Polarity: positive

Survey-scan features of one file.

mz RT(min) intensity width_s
113.971 12.31 2.9e1 7
449.301 12.31 1.1e1 4
139.993 12.32 4.4e1 11
156.991 12.34 1.1e1 3
110.024 12.35 2.6e1 3
480.317 12.35 3.0e1 7
243.887 12.35 1.3e1 9
142.992 12.36 1.4e1 4
115.971 12.37 2.4e1 11
130.969 12.38 1.0e1 2
335.269 12.40 3.3e1 12
111.982 12.42 9.1e0 5
141.962 12.43 4.6e1 5
243.892 12.43 1.3e1 3
112.522 12.45 2.2e1 7
154.996 12.46 1.7e1 3
561.404 12.46 1.3e1 8
556.445 12.46 2.7e1 7
523.376 12.47 5.6e1 3
143.967 12.47 3.8e1 5
137.970 12.47 1.2e1 14
341.362 12.47 1.1e1 4
184.993 12.48 4.0e1 12
468.399 12.48 2.5e1 5
142.997 12.48 1.2e1 6
144.982 12.48 1.0e1 4
140.996 12.49 3.2e1 9
149.028 12.50 2.6e1 15
186.995 12.50 1.5e1 4
101.514 12.50 9.1e0 6
556.435 12.51 2.8e1 4
165.988 12.51 1.6e1 5
512.424 12.52 4.3e1 7
340.366 12.52 3.2e1 7
518.387 12.52 1.1e1 3
113.967 12.52 4.1e1 13
143.962 12.52 3.2e1 4
157.002 12.52 1.2e1 5
468.390 12.54 4.1e1 6
128.953 12.54 1.9e1 3
102.095 12.54 1.4e1 3
556.456 12.55 2.5e1 8
496.399 12.55 1.4e1 4
101.508 12.55 9.1e0 3
341.369 12.57 9.1e0 5
517.373 12.57 2.3e1 9
241.892 12.57 1.6e1 4
480.306 12.58 1.8e1 2
223.993 12.58 1.6e1 3
117.967 12.58 1.4e1 6
284.919 12.58 1.1e1 5
245.885 12.59 1.1e1 4
539.432 12.59 1.0e1 9
144.978 12.59 9.4e0 5
556.446 12.60 2.7e1 4
186.983 12.60 2.2e1 5
111.523 12.61 4.4e1 51
101.071 12.61 1.1e1 6
128.958 12.62 1.5e1 3
145.959 12.63 1.2e1 6
138.983 12.63 1.1e1 4
141.968 12.63 5.7e1 8
154.972 12.63 1.9e1 4
165.986 12.64 1.2e1 3
512.425 12.65 3.6e1 15
113.020 12.65 2.4e1 32
128.954 12.66 1.4e1 14
156.994 12.66 9.1e0 5
143.965 12.67 3.3e1 4
482.414 12.67 1.3e1 6
149.033 12.68 2.2e1 5
117.961 12.68 9.1e0 6
338.278 12.68 3.7e1 5
137.965 12.68 9.1e0 4
101.070 12.68 9.1e0 5
509.298 12.69 5.8e1 15
473.344 12.70 5.3e1 6
491.286 12.70 3.6e1 4
158.968 12.71 2.3e1 8
144.982 12.71 1.0e1 3
531.281 12.72 1.9e1 7
143.961 12.73 4.3e1 5
517.378 12.73 1.6e1 7
138.976 12.73 9.4e0 7
130.974 12.73 9.1e0 2
340.365 12.74 3.4e1 6
335.265 12.74 2.1e1 5
184.990 12.74 4.9e1 14
407.337 12.74 2.7e1 9
496.423 12.74 1.1e1 7
386.305 12.74 1.0e1 4
409.374 12.75 1.0e1 5
473.354 12.76 4.7e1 5
113.018 12.76 2.3e1 11
510.301 12.76 1.7e1 3
604.205 12.76 9.1e0 6
145.962 12.77 1.8e1 10
565.202 12.78 2.6e1 3
112.522 12.78 2.2e1 5
186.987 12.78 2.1e1 4
112.518 12.79 2.2e1 11
452.392 12.79 1.8e1 6
113.970 12.80 3.0e1 10
430.325 12.80 2.1e1 12
141.987 12.81 2.4e1 4
284.909 12.81 1.0e1 6
491.276 12.82 3.1e1 5
531.275 12.82 2.7e1 3
101.509 12.83 1.0e1 3
363.321 12.85 3.5e1 11
115.970 12.85 2.2e1 14
100.015 12.85 2.0e1 10
100.511 12.85 5.2e1 17
128.957 12.85 1.5e1 6
149.028 12.85 1.3e1 8
408.373 12.86 2.6e1 8
156.997 12.86 1.0e1 9
142.982 12.86 9.1e0 3
156.993 12.87 1.5e1 7
143.966 12.88 4.4e1 20
363.315 12.88 3.3e1 10
241.888 12.88 1.9e1 8
385.301 12.89 4.7e1 15
394.361 12.89 1.9e1 7
510.315 12.90 1.9e1 6
145.964 12.91 1.7e1 4
140.959 12.91 1.0e1 4
184.994 12.92 3.9e1 10
141.000 12.92 2.7e1 9
408.366 12.92 2.2e1 5
335.264 12.92 2.0e1 9
341.275 12.92 1.7e1 4
430.332 12.92 1.3e1 8
509.295 12.93 3.9e1 6
186.980 12.93 2.3e1 4
286.901 12.93 1.1e1 3
339.284 12.94 1.0e1 4
137.969 12.96 1.4e1 7
165.997 12.96 1.2e1 2
424.376 12.96 2.4e1 6
100.014 12.96 1.6e1 7
117.964 12.96 1.4e1 23
350.327 12.98 1.4e1 3
385.295 12.99 3.0e1 6
143.962 13.00 2.9e1 4
113.019 13.00 2.8e1 10
634.450 13.00 1.0e1 5
341.269 13.02 1.8e1 5
340.364 13.03 2.3e1 6
408.383 13.03 2.1e1 3
165.993 13.03 1.8e1 4
570.460 13.04 1.6e1 7
263.245 13.05 3.9e1 7
101.073 13.05 1.8e1 6
363.320 13.05 1.8e1 5
182.974 13.06 3.8e1 4
186.981 13.06 2.4e1 6
125.970 13.06 1.4e1 7
101.511 13.06 1.2e1 11
158.966 13.07 1.5e1 5
491.290 13.07 1.5e1 4
571.463 13.07 9.1e0 4
341.272 13.08 1.3e1 4
591.106 13.09 1.7e1 6
493.173 13.10 2.2e1 5
243.893 13.11 2.6e1 7
429.332 13.11 1.7e1 6
139.994 13.12 5.9e1 4
184.989 13.12 4.4e1 16
154.976 13.12 2.2e1 8
341.277 13.12 1.7e1 6
241.890 13.12 1.5e1 3
100.015 13.13 2.4e1 4
457.233 13.14 3.1e1 9
201.010 13.14 1.1e1 6
143.964 13.15 4.2e1 8
145.967 13.15 1.6e1 5
128.960 13.15 9.1e0 4
418.251 13.16 3.1e1 6
110.022 13.16 2.7e1 16
526.435 13.16 2.2e1 4
340.363 13.16 1.5e1 5
869.519 13.17 1.4e1 4
137.971 13.18 1.8e1 6
335.270 13.18 1.4e1 6
140.998 13.18 2.7e1 7
113.968 13.18 1.9e1 4
223.995 13.20 2.2e1 6
144.986 13.20 1.4e1 3
489.159 13.21 1.2e1 5
125.969 13.22 1.2e1 3
506.249 13.22 1.2e1 3
973.476 13.23 1.8e1 3
158.965 13.23 1.6e1 4
145.959 13.23 1.5e1 3
142.994 13.24 1.2e1 5
184.995 13.26 4.5e1 5
474.269 13.26 1.1e1 4
466.273 13.27 5.7e1 13
338.285 13.27 5.6e1 11
